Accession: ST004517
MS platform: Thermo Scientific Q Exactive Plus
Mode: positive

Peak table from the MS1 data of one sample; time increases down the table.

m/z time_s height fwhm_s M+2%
293.2103 778 9.4e5 5 -
118.0859 779 1.6e6 87 -
609.1581 779 1.3e6 3 -
803.5439 779 1.1e6 3 -
718.5278 779 9.8e5 5 -
688.4814 779 9.4e5 7 -
307.2254 779 4.9e5 4 -
95.0842 779 4.8e5 5 -
398.3040 780 4.4e6 3 -
105.0695 780 4.0e6 2 -
321.2566 780 3.8e6 3 -
616.4043 780 3.6e6 4 -
215.1788 780 3.2e6 3 -
87.5096 780 3.1e6 2 -
181.1217 780 2.9e6 3 -
807.5720 780 2.9e6 4 18
118.0647 780 2.9e6 3 -
119.0850 780 2.8e6 3 -
195.1373 780 2.8e6 3 -
229.1944 780 2.7e6 3 -
135.1162 780 2.7e6 3 -
189.1631 780 2.6e6 3 -
1008.6949 780 2.6e6 3 -
175.1476 780 2.5e6 3 -
607.3987 780 2.4e6 4 -
161.1319 780 2.3e6 3 -
97.4238 780 2.2e6 3 -
275.1996 780 2.1e6 3 -
147.1161 780 2.1e6 3 -
201.1630 780 2.0e6 3 -
107.0849 780 1.9e6 2 -
121.1006 780 1.9e6 3 -
93.0695 780 1.8e6 3 -
89.3181 780 1.8e6 3 -
133.1006 780 1.8e6 3 -
95.0853 780 1.7e6 3 -
257.2257 780 1.7e6 3 -
203.1789 780 1.6e6 3 -
247.1685 780 1.4e6 3 -
109.1007 780 1.3e6 5 -
207.1374 780 1.3e6 3 -
81.0700 780 1.2e6 3 -
450.3560 780 1.2e6 5 -
145.1005 780 1.2e6 3 -
289.2155 780 1.2e6 3 -
169.1217 780 1.2e6 3 -
447.2174 780 1.2e6 6 -
600.3938 780 1.1e6 4 -
393.2986 780 1.1e6 3 -
131.0850 780 1.1e6 3 -
221.1529 780 1.1e6 4 -
637.9185 780 9.7e5 3 -
598.3935 780 9.4e5 4 -
618.9049 780 9.4e5 5 -
301.2151 780 9.0e5 3 -
216.1823 780 8.6e5 2 -
811.5512 780 8.3e5 3 -
317.2678 780 8.2e5 4 -
249.1843 780 8.0e5 3 -
1036.6567 780 7.3e5 3 -
261.1842 780 7.3e5 3 -
81.0687 780 7.1e5 3 -
83.0856 780 6.8e5 3 -
392.3150 780 6.7e5 4 -
159.1164 780 6.6e5 4 -
209.1530 780 6.2e5 3 -
235.1686 780 6.0e5 3 -
83.0845 780 5.8e5 3 -
415.2812 780 5.7e5 4 -
163.1112 780 5.5e5 4 -
263.2000 780 4.8e5 3 -
839.5099 781 1.3e6 4 -
679.4584 781 6.5e5 6 -
591.3695 781 5.3e5 6 -
466.3516 781 4.7e5 2 -
383.3297 781 3.7e6 3 -
416.3538 781 1.7e6 2 -
247.1287 781 1.6e6 7 -
87.2847 781 1.5e6 5 -
459.3432 781 1.5e6 2 -
657.4764 781 1.4e6 7 -
834.5792 781 9.5e5 2 -
851.6344 781 8.9e5 2 -
297.2417 781 7.9e5 5 -
437.3609 781 4.9e5 3 -
337.2338 781 4.6e5 5 -
526.3204 782 1.0e6 4 -
569.3876 782 1.0e6 6 -
540.3709 782 9.3e5 6 -
614.4092 782 6.3e5 9 -
463.3232 782 4.5e5 5 -
146.9799 783 1.7e6 139 -
462.3413 783 1.1e6 2 -
286.3097 783 8.8e5 5 -
113.0164 783 5.1e5 67 -
358.3305 783 5.1e5 2 -
683.4726 783 4.5e5 4 -
498.3257 784 2.9e6 5 -
265.2156 784 7.2e5 2 -
661.4594 784 4.7e5 4 -
